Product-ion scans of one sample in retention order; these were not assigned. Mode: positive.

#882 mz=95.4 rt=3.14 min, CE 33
93.9  999

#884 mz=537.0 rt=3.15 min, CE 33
204.2  11
281.1  35
298.6  17
301.3  48
327.4  14
343.1  388
357.2  194
375.1  495
487.5  17
502.9  24
504.2  17
505.2  41
519.2  999
520.2  25

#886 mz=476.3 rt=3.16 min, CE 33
441.1  13
459.4  999

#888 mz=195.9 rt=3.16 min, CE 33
162.9  71
163.9  999
177.1  27
178.1  42
179.0  21
181.6  47

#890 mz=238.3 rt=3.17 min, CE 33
96.0  371
97.1  26
108.0  35
108.9  13
109.9  361
111.0  23
122.1  18
149.1  18
159.2  12
174.1  18
175.0  15
185.2  14
192.3  54
202.1  62
203.1  38
210.3  16
220.2  999
221.2  144

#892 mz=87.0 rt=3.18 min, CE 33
68.9  8
86.9  999

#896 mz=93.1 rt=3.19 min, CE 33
60.9  32
74.9  11
93.0  999

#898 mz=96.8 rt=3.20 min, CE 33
54.9  10
96.9  999

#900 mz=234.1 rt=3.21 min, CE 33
217.1  999

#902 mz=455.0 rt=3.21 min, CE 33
239.1  999

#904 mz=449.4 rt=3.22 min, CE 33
163.0  184
271.5  264
285.2  229
301.2  230
368.5  240
401.8  172
403.2  296
404.3  379
412.7  188
416.3  252
417.4  211
418.5  235
420.6  311
430.3  844
431.3  999
432.4  286
433.5  273
440.2  363

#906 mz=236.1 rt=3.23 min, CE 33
218.1  999
219.2  184

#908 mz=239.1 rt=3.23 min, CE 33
88.8  119
105.0  157
119.1  136
121.0  144
133.1  547
144.0  97
161.4  92
170.9  95
177.0  151
182.0  135
194.1  149
197.2  158
206.9  547
210.9  120
212.0  238
220.3  360
221.1  999
222.2  274

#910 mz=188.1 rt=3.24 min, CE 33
170.0  999

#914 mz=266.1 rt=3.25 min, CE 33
231.1  999

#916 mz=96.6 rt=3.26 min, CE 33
95.9  945
96.9  999

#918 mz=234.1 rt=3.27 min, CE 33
217.2  999

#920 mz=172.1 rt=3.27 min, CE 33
89.0  17
153.0  16
154.2  80
155.1  999
172.4  12

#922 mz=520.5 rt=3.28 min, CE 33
177.1  11
221.0  13
265.2  11
301.4  14
309.2  12
415.4  15
459.5  12
485.4  11
503.4  999
504.5  29

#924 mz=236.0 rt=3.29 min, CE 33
158.9  999
217.8  12
218.7  125

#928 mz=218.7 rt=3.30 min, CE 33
84.0  32
111.1  62
112.0  57
130.0  43
155.0  346
156.0  999
157.1  104
172.4  119
173.2  187
174.0  548
175.1  55
182.8  186
185.9  54
190.1  38
191.1  45
200.0  790
201.0  442
203.1  118

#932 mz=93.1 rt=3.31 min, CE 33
60.8  21
91.4  50
92.9  999

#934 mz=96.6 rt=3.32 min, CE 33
95.9  933
96.9  999

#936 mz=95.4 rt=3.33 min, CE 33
67.0  999

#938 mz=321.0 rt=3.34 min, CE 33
164.0  19
181.9  999
302.9  257
304.2  13

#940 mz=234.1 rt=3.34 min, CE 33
217.1  999

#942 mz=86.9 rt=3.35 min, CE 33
68.9  10
86.9  999

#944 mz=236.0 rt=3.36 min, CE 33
159.0  999
217.3  15
218.1  122
218.8  113

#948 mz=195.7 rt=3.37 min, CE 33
162.8  111
163.8  999
167.1  14
177.1  38
178.0  52
179.1  22
181.1  15
181.9  42

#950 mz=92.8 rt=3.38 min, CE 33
75.0  9
93.0  999

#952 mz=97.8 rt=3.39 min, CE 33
68.9  17
97.9  999

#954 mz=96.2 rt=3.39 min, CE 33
94.9  550
95.8  999

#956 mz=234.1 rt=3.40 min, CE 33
215.2  13
217.1  999

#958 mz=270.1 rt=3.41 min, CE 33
84.0  999
105.0  12
224.2  148
225.3  16
233.6  11
237.2  18
238.1  23
251.3  150
252.1  743
253.2  63

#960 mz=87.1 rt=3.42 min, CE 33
69.0  10
86.9  999

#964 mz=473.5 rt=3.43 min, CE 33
163.1  999
164.1  88
275.2  13
375.5  60
376.4  12

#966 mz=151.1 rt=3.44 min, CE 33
123.0  999
123.9  142
151.1  265

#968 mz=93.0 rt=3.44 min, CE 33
61.0  29
71.7  13
75.0  14
91.0  3
92.8  999

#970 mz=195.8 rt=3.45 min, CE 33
163.1  92
163.9  999
177.0  27
178.1  42
179.1  17
181.0  13
181.7  46

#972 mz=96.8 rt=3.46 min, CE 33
69.0  5
96.9  999

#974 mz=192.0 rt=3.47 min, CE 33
174.9  999

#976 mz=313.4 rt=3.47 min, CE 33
280.2  12
281.1  15
294.4  21
295.2  47
296.2  999
296.8  268
297.8  16
304.6  599

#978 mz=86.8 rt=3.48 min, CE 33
85.9  932
86.9  999

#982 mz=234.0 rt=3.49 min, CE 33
185.0  13
202.2  11
215.1  22
217.0  999

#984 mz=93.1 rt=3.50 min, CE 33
60.9  30
75.1  7
90.9  11
92.9  999

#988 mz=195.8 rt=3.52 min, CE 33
133.1  10
163.0  141
163.9  999
177.1  39
178.1  42
179.0  21
181.1  13
181.9  38

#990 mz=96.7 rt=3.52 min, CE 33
54.9  9
96.9  999

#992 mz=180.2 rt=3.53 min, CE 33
122.6  20
123.2  22
131.9  63
133.0  530
134.0  640
135.0  136
136.0  14
136.9  29
146.9  45
148.0  57
149.0  30
151.1  58
152.1  41
153.1  18
161.0  98
162.2  181
163.0  999
180.1  35

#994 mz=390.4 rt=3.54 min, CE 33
312.6  71
313.2  999
314.3  421
315.3  61
325.3  393
326.3  298
327.5  91
342.6  27
343.3  131
344.2  119
345.3  34
371.3  690
372.3  631
373.3  195

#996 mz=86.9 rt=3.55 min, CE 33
57.9  1
68.9  5
86.9  999

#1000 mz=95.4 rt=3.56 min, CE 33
95.0  999

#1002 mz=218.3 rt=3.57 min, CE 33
69.8  46
71.0  11
87.9  214
89.0  12
101.9  158
102.9  14
105.9  204
155.0  25
156.2  12
173.2  17
174.1  59
199.0  14
200.2  999
201.1  161

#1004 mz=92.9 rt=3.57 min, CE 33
63.9  9
73.8  12
93.0  999

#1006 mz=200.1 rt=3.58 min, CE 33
182.1  999
183.2  25

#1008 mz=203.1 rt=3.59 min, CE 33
66.9  14
156.0  25
157.2  21
159.0  999
160.1  204
161.1  18
171.2  18
184.1  55
185.0  120

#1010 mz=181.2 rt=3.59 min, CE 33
132.2  23
133.0  557
133.9  999
135.0  253
136.1  18
160.9  24
161.9  33
162.9  10

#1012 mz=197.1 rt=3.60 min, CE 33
85.9  106
100.0  555
119.2  74
135.0  239
140.0  133
148.9  68
151.1  63
153.2  117
155.3  94
160.9  202
163.2  545
164.2  788
165.3  362
167.5  90
177.8  184
179.1  999
180.1  792
195.1  81

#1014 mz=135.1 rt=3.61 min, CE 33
89.0  28
135.1  999

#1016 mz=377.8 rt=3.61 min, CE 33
247.2  215
302.9  98
314.4  114
315.4  227
316.4  124
318.3  130
331.3  202
332.1  108
333.2  313
334.4  148
340.4  101
344.4  121
345.5  292
346.4  133
350.4  108
358.5  454
359.2  999
360.2  579

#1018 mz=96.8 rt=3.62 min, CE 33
68.7  12
97.0  999

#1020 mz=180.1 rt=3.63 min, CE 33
131.9  106
133.0  802
134.0  999
135.1  168
150.8  11
161.0  35
161.9  44
163.1  30
180.0  20

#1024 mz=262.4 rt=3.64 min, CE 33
102.0  12
200.2  999
201.2  126
244.3  113
245.3  21

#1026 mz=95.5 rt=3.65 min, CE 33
94.9  999
95.8  755

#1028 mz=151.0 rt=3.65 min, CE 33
122.1  144
122.9  999
124.0  101
131.9  28
132.9  27
150.9  269

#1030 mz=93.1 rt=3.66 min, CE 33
60.9  16
93.0  999

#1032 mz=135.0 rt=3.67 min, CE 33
89.0  291
116.9  6
135.0  999

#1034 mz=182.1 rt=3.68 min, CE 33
132.9  480
134.0  999
135.0  401
136.0  56
150.1  23
160.8  18
162.0  41
162.9  23
180.1  11

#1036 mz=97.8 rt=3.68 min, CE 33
55.0  19
68.9  22
95.0  12
97.9  999

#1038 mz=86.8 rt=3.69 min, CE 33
68.9  10
86.9  999

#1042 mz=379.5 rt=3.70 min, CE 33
229.5  10
273.6  19
317.6  13
360.3  35
361.2  163
362.4  999
363.3  12
370.8  104

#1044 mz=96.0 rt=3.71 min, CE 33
94.9  721
95.9  999

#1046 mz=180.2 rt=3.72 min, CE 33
132.0  57
133.0  642
134.0  999
134.9  178
151.1  11
160.8  38
161.9  50
163.0  133
180.1  12

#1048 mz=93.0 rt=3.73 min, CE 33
60.9  8
73.9  8
91.3  86
93.0  999

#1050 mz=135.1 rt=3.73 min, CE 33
89.0  664
102.9  8
107.0  16
116.0  9
117.1  12
135.0  999

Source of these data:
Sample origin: Nicotiana tabacum
Method: LC-MS positive ion mode, Thermo LTQ
Material: leaf
Strain: White Burley
Study: M-CMV infected Nicotiana tabacum
Repository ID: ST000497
